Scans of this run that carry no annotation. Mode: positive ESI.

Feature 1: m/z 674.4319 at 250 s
mz;Relative intensity
89.060;131
109.100;118
124.083;113
133.087;124
173.120;68
175.103;61
177.109;61
178.063;59
189.113;61
196.134;87
199.133;999
200.133;85
212.130;61
215.180;76
218.100;65
221.131;90
273.176;65
276.163;137
317.197;72
353.218;78
475.224;90
565.993;72
630.255;63
639.394;98
657.352;72
671.323;89
672.913;68
674.425;890

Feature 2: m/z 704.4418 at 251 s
mz;Relative intensity
89.061;188
161.130;119
166.089;138
177.110;288
199.140;184
221.139;207
229.144;999
230.146;215
233.071;131
252.818;131
255.152;181
273.176;304
289.948;127
317.194;626
372.200;142
405.155;154
433.036;154
464.201;135
518.828;135
525.224;119
581.245;161
586.244;119
643.245;254
657.313;146
669.399;273
699.763;123
701.242;161
704.447;995

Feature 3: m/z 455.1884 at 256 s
mz;Relative intensity
89.064;108
105.069;65
107.084;56
109.104;67
131.088;80
133.084;134
143.106;204
151.026;80
151.114;80
175.079;74
191.185;80
193.124;143
207.053;74
211.127;65
235.133;65
263.176;67
273.145;65
275.129;67
328.180;63
335.144;210
388.254;65
395.188;82
396.166;76
409.960;67
424.994;59
453.191;121
453.280;134
455.185;999

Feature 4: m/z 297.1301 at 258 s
mz;Relative intensity
86.098;66
95.085;66
105.067;47
113.098;78
133.098;64
143.103;42
155.102;63
161.079;45
167.128;40
196.092;44
215.128;36
219.166;42
233.069;64
235.135;49
235.960;32
236.137;49
237.112;136
242.095;40
259.197;57
264.114;38
273.077;30
279.156;57
279.229;38
295.152;385
295.224;72
297.130;999

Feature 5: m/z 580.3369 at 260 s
mz;Relative intensity
87.041;46
89.060;190
102.068;95
124.037;54
133.084;138
135.113;46
147.046;46
165.132;54
175.084;58
177.110;144
188.107;61
190.121;50
199.130;49
205.053;54
221.137;69
259.182;66
261.143;50
291.758;63
298.673;49
311.197;54
312.118;54
325.179;46
336.097;47
348.704;46
359.857;59
519.411;51
577.313;55
580.337;999

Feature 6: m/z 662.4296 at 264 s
mz;Relative intensity
81.894;157
89.060;378
107.089;131
124.082;123
133.090;180
143.109;573
177.112;258
183.139;135
199.042;172
199.128;146
222.141;127
231.164;123
267.117;120
285.845;142
317.705;138
333.184;127
363.131;187
433.167;131
486.715;142
523.273;135
563.341;221
645.296;131
645.418;270
646.410;165
655.492;138
658.899;131
659.188;198
662.437;999

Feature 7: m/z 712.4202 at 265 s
mz;Relative intensity
121.038;43
133.088;161
159.115;42
163.074;43
212.140;43
231.121;53
235.793;63
255.172;53
261.141;64
264.124;45
342.247;43
347.688;58
349.188;43
409.214;56
410.985;45
412.222;45
429.125;63
457.257;49
475.284;49
500.321;50
561.155;51
562.719;51
564.863;43
620.761;46
652.266;43
709.384;70
709.732;45
712.417;999

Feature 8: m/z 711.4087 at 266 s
mz;Relative intensity
87.041;56
137.100;48
142.073;47
165.134;45
166.094;60
175.096;71
255.104;44
288.189;54
311.222;54
325.285;63
333.146;42
345.878;47
359.207;53
386.253;44
388.987;50
390.182;45
411.165;45
413.258;42
458.277;44
469.238;74
494.269;59
531.289;45
613.279;47
637.292;42
648.722;45
709.387;81
709.449;62
711.416;999

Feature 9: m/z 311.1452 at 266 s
mz;Relative intensity
79.055;87
109.066;84
125.091;105
128.064;57
142.121;63
143.069;51
145.099;54
149.131;60
173.135;75
185.028;48
191.082;51
191.108;66
232.116;75
249.112;132
251.131;63
253.148;81
255.187;87
263.027;60
289.125;66
293.141;63
293.218;165
309.134;271
311.148;999

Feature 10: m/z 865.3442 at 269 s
mz;Relative intensity
117.082;136
133.098;80
141.070;96
167.000;83
193.049;80
237.073;181
243.165;85
373.221;80
386.094;107
429.127;83
455.714;80
477.255;101
551.774;109
553.228;80
615.572;91
615.755;85
629.200;93
684.330;80
695.334;96
769.062;115
821.009;99
845.349;101
850.293;91
861.383;216
862.339;107
863.230;83
863.308;88
865.352;999

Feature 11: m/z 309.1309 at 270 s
mz;Relative intensity
89.062;67
97.100;85
98.973;70
107.088;88
109.010;73
109.061;100
123.118;91
125.097;58
142.023;61
143.105;73
177.089;103
183.120;91
249.108;112
250.115;76
266.110;82
275.198;67
291.202;64
294.870;58
307.094;73
307.152;100
307.196;97
309.134;999

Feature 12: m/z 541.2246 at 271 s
mz;Relative intensity
89.060;116
117.070;82
129.067;75
129.128;56
133.091;126
149.136;69
155.104;56
159.118;100
162.141;73
200.116;67
201.128;93
215.127;114
229.140;85
241.125;61
242.123;64
257.128;55
361.154;142
365.224;55
419.228;61
421.183;135
422.189;50
423.189;53
479.214;52
481.203;143
526.277;50
535.315;69
539.220;105
541.227;999

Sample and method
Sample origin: Homo sapiens
Mass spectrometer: maXis
Study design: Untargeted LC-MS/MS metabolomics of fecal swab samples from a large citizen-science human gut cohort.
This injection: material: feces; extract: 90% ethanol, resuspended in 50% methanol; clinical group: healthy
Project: AmericanGut3K dataset
